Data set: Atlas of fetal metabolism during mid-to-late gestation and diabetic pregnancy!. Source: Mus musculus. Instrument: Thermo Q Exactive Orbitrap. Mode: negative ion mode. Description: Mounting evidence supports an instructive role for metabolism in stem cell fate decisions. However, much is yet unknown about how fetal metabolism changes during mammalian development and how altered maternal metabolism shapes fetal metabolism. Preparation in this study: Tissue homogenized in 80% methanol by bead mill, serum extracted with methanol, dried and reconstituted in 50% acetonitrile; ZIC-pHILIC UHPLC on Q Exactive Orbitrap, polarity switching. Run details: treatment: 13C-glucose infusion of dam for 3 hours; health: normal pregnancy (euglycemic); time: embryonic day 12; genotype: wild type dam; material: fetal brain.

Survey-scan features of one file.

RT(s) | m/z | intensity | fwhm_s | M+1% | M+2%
193 | 103.0497 | 1.5e4 | 26 | - | -
193 | 218.0806 | 1.5e4 | 26 | - | -
193 | 436.1120 | 1.4e4 | 22 | - | -
196 | 163.0165 | 1.1e5 | 29 | - | -
196 | 429.1887 | 8.0e4 | 44 | 20 | -
196 | 139.0131 | 3.4e4 | 29 | - | -
196 | 218.0163 | 2.4e4 | 48 | - | -
196 | 321.0790 | 1.5e4 | 29 | - | -
196 | 124.0386 | 1.1e4 | 29 | - | -
200 | 90.0171 | 1.7e5 | 35 | - | -
200 | 281.0975 | 1.2e5 | 54 | - | -
200 | 132.0107 | 9.1e4 | 35 | - | -
200 | 322.0753 | 5.2e4 | 48 | - | -
200 | 215.0658 | 4.0e4 | 44 | - | -
200 | 456.2328 | 3.6e4 | 38 | - | -
200 | 254.0788 | 3.4e4 | 41 | - | -
200 | 184.9527 | 2.0e4 | 67 | - | -
200 | 215.1022 | 1.8e4 | 60 | - | -
200 | 239.0151 | 1.7e4 | 26 | - | -
200 | 298.9118 | 1.6e4 | 51 | - | -
200 | 256.0757 | 1.2e4 | 22 | - | -
200 | 328.1538 | 1.1e4 | 25 | - | -
203 | 240.0838 | 1.8e5 | 44 | 10 | -
203 | 392.0666 | 5.1e4 | 35 | - | -
203 | 212.0007 | 5.0e4 | 22 | - | -
203 | 218.1360 | 3.7e4 | 29 | - | -
203 | 198.9526 | 3.6e4 | 157 | - | -
203 | 400.0522 | 2.8e4 | 48 | - | -
203 | 459.1926 | 2.5e4 | 41 | - | -
203 | 121.0638 | 2.1e4 | 32 | - | -
203 | 485.1972 | 2.0e4 | 16 | - | -
203 | 194.0478 | 1.9e4 | 44 | - | -
203 | 207.0859 | 1.9e4 | 35 | - | -
203 | 177.0750 | 1.8e4 | 51 | - | -
203 | 151.0107 | 1.6e4 | 13 | - | -
203 | 220.9346 | 1.6e4 | 60 | - | -
203 | 200.0012 | 1.5e4 | 32 | - | -
203 | 257.0765 | 1.4e4 | 22 | - | -
203 | 154.0492 | 9.6e3 | 25 | - | -
206 | 266.0881 | 4.7e4 | 35 | - | -
206 | 180.0398 | 4.6e4 | 45 | - | -
206 | 451.1708 | 3.5e4 | 48 | - | -
206 | 294.0733 | 1.9e4 | 60 | - | -
206 | 445.1976 | 1.5e4 | 29 | - | -
206 | 160.9476 | 1.3e4 | 57 | - | -
206 | 198.0755 | 1.2e4 | 26 | - | -
206 | 243.0794 | 1.1e4 | 19 | - | -
209 | 144.0284 | 5.8e4 | 42 | - | -
209 | 221.0286 | 2.7e4 | 45 | - | -
209 | 224.0914 | 1.1e4 | 38 | - | -
212 | 124.9991 | 5.1e4 | 41 | - | -
212 | 133.0592 | 3.4e4 | 41 | - | -
212 | 344.1446 | 2.0e4 | 48 | - | -
212 | 166.0599 | 2.0e4 | 19 | - | -
215 | 71.0122 | 2.2e5 | 48 | - | -
215 | 408.1126 | 1.2e5 | 22 | 15 | -
215 | 164.0006 | 9.7e4 | 32 | - | -
215 | 430.0942 | 2.9e4 | 22 | - | -
215 | 422.0717 | 2.9e4 | 42 | - | -
215 | 216.0860 | 2.8e4 | 74 | - | -
215 | 394.0902 | 2.8e4 | 25 | - | -
215 | 110.9740 | 2.8e4 | 22 | - | -
215 | 182.9288 | 2.8e4 | 35 | - | -
215 | 236.0547 | 2.7e4 | 19 | - | -
215 | 329.0102 | 2.0e4 | 16 | - | -
215 | 130.0210 | 1.6e4 | 29 | - | -
215 | 612.0818 | 1.5e4 | 16 | - | -
215 | 109.0390 | 1.4e4 | 38 | - | -
215 | 152.9788 | 1.4e4 | 32 | - | -
215 | 112.0023 | 9.6e3 | 25 | - | -
218 | 210.9844 | 1.1e5 | 32 | - | -
218 | 400.0897 | 1.0e5 | 35 | - | -
218 | 88.0387 | 7.0e4 | 61 | - | -
218 | 400.9950 | 4.2e4 | 19 | - | -
218 | 328.1054 | 3.2e4 | 29 | - | -
218 | 250.9770 | 3.0e4 | 39 | - | -
218 | 166.0088 | 3.0e4 | 16 | - | -
218 | 378.0091 | 2.5e4 | 19 | - | -
218 | 178.9923 | 2.3e4 | 32 | - | -
218 | 256.0923 | 2.3e4 | 48 | - | -
218 | 227.9906 | 1.9e4 | 22 | - | -
218 | 157.0100 | 1.5e4 | 22 | - | -
218 | 611.1762 | 1.3e4 | 19 | - | -
222 | 377.1037 | 6.4e4 | 38 | - | -
222 | 100.0023 | 5.6e4 | 35 | - | -
222 | 215.1272 | 4.7e4 | 74 | - | -
222 | 167.0155 | 2.9e4 | 25 | - | -
222 | 301.0708 | 2.8e4 | 22 | - | -
222 | 370.9531 | 2.3e4 | 25 | - | -
222 | 138.9994 | 1.9e4 | 35 | - | -
225 | 142.0491 | 1.7e5 | 45 | - | -
225 | 104.0417 | 1.5e5 | 45 | 12 | -
225 | 147.0644 | 4.9e4 | 48 | - | -
225 | 72.9915 | 3.8e4 | 35 | - | -
225 | 105.0449 | 3.5e4 | 32 | - | -
225 | 165.9914 | 3.1e4 | 29 | - | -
225 | 386.0378 | 2.9e4 | 16 | - | -
225 | 306.0250 | 2.8e4 | 22 | - | -
225 | 175.0596 | 2.5e4 | 29 | - | -
225 | 280.0575 | 2.2e4 | 70 | - | -
225 | 179.0574 | 2.0e4 | 42 | - | -
225 | 355.0234 | 1.7e4 | 16 | - | -
225 | 355.0594 | 1.6e4 | 32 | - | -
225 | 153.0289 | 1.3e4 | 38 | - | -
228 | 193.0805 | 4.5e4 | 45 | - | -
228 | 166.0094 | 3.2e4 | 26 | - | -
228 | 170.0189 | 2.9e4 | 38 | - | -
228 | 166.0758 | 2.5e4 | 84 | - | -
228 | 166.0455 | 2.5e4 | 35 | - | -
228 | 202.0706 | 2.4e4 | 58 | - | -
228 | 203.0310 | 1.9e4 | 26 | - | -
228 | 142.9943 | 1.0e4 | 45 | - | -
231 | 112.0498 | 2.1e5 | 32 | - | -
231 | 190.0703 | 1.6e5 | 48 | 15 | 11
231 | 187.9982 | 8.2e4 | 38 | - | -
231 | 182.9543 | 7.5e4 | 96 | - | -
231 | 379.1699 | 3.0e4 | 19 | - | -
231 | 103.0499 | 2.5e4 | 33 | - | -
231 | 120.0107 | 2.5e4 | 23 | - | -
231 | 194.9043 | 2.3e4 | 42 | - | -
231 | 165.9598 | 1.9e4 | 32 | - | -
231 | 103.0122 | 1.8e4 | 42 | - | -
231 | 165.9961 | 1.7e4 | 45 | - | -
231 | 208.0599 | 1.6e4 | 36 | - | -
231 | 251.0770 | 1.5e4 | 29 | - | -
235 | 235.0709 | 7.1e4 | 23 | - | -
235 | 150.0212 | 6.2e4 | 42 | - | -
235 | 339.9811 | 4.5e4 | 32 | - | -
235 | 199.0372 | 4.1e4 | 29 | - | -
235 | 181.0253 | 3.4e4 | 52 | - | -
235 | 74.0230 | 3.1e4 | 39 | - | -
235 | 164.0462 | 2.2e4 | 23 | - | -
235 | 157.0600 | 2.1e4 | 207 | - | -
235 | 327.0833 | 1.3e4 | 25 | - | -
238 | 82.9524 | 7.1e4 | 19 | - | -
238 | 79.9553 | 7.0e4 | 94 | - | -
238 | 180.0320 | 3.9e4 | 68 | - | -
238 | 183.0410 | 3.3e4 | 45 | - | -
238 | 167.0521 | 2.9e4 | 191 | - | -
238 | 179.0098 | 2.6e4 | 29 | - | -
238 | 103.0419 | 2.3e4 | 36 | - | -
238 | 261.1482 | 1.9e4 | 227 | - | -
238 | 248.0526 | 1.8e4 | 13 | - | -
238 | 164.9533 | 1.8e4 | 80 | - | -
238 | 246.9601 | 1.7e4 | 92 | - | -
238 | 404.1475 | 1.7e4 | 26 | - | -
238 | 193.0490 | 1.7e4 | 35 | - | -
238 | 174.0543 | 1.7e4 | 29 | - | -
238 | 177.0904 | 1.5e4 | 93 | - | -
238 | 180.0648 | 1.5e4 | 52 | - | -
241 | 89.0299 | 1.8e5 | 16 | - | -
241 | 90.0171 | 1.3e5 | 29 | - | -
241 | 90.0360 | 9.2e4 | 30 | - | -
241 | 147.0433 | 6.8e4 | 26 | - | -
241 | 182.9367 | 5.8e4 | 42 | - | -
241 | 296.0983 | 5.5e4 | 42 | - | -
241 | 172.0597 | 4.3e4 | 45 | - | -
241 | 338.0352 | 3.2e4 | 26 | - | -
241 | 258.0775 | 2.5e4 | 20 | - | -
241 | 163.0383 | 2.5e4 | 42 | - | -
241 | 234.0967 | 2.2e4 | 33 | - | -
241 | 298.1043 | 1.7e4 | 48 | - | -
241 | 411.1067 | 1.6e4 | 32 | - | -
241 | 230.9846 | 1.5e4 | 83 | - | -
241 | 166.1096 | 1.5e4 | 45 | - | -
244 | 89.0181 | 2.0e5 | 26 | 12 | -
244 | 189.0537 | 1.8e5 | 26 | 16 | 73
244 | 193.0604 | 1.2e5 | 30 | - | -
244 | 410.0852 | 1.1e5 | 20 | 30 | -
244 | 89.0350 | 8.9e4 | 26 | - | -
244 | 350.1074 | 8.3e4 | 39 | - | -
244 | 201.0559 | 6.4e4 | 26 | - | -
244 | 115.0189 | 5.0e4 | 30 | - | -
244 | 412.1015 | 4.8e4 | 16 | - | -
244 | 192.0641 | 4.6e4 | 16 | - | -
244 | 291.9946 | 3.6e4 | 26 | - | -
244 | 404.1287 | 3.5e4 | 30 | - | -
244 | 99.0069 | 3.2e4 | 46 | - | -
244 | 287.9883 | 2.9e4 | 26 | - | -
244 | 179.0540 | 2.1e4 | 16 | - | -
244 | 213.1844 | 1.9e4 | 173 | - | -
244 | 165.0210 | 1.8e4 | 33 | - | -
248 | 89.0190 | 2.1e5 | 36 | 11 | -
248 | 89.0272 | 1.9e5 | 39 | 12 | 30
248 | 221.0106 | 1.0e5 | 26 | 24 | -
248 | 90.0349 | 8.2e4 | 33 | - | -
248 | 224.0209 | 6.8e4 | 30 | - | -
248 | 377.1399 | 6.2e4 | 49 | - | -
248 | 408.1388 | 5.8e4 | 20 | - | -
248 | 93.0336 | 5.5e4 | 23 | - | -
248 | 92.0376 | 5.4e4 | 36 | - | -
248 | 188.0502 | 5.2e4 | 20 | - | -
248 | 359.1229 | 4.0e4 | 46 | - | -
248 | 164.0562 | 3.6e4 | 39 | - | -
248 | 93.0369 | 3.5e4 | 33 | - | -
248 | 328.0435 | 2.9e4 | 39 | - | -
248 | 421.1661 | 2.4e4 | 115 | - | -
248 | 164.0335 | 2.3e4 | 71 | - | -
248 | 166.0643 | 2.3e4 | 236 | - | -
248 | 433.0715 | 2.2e4 | 16 | - | -
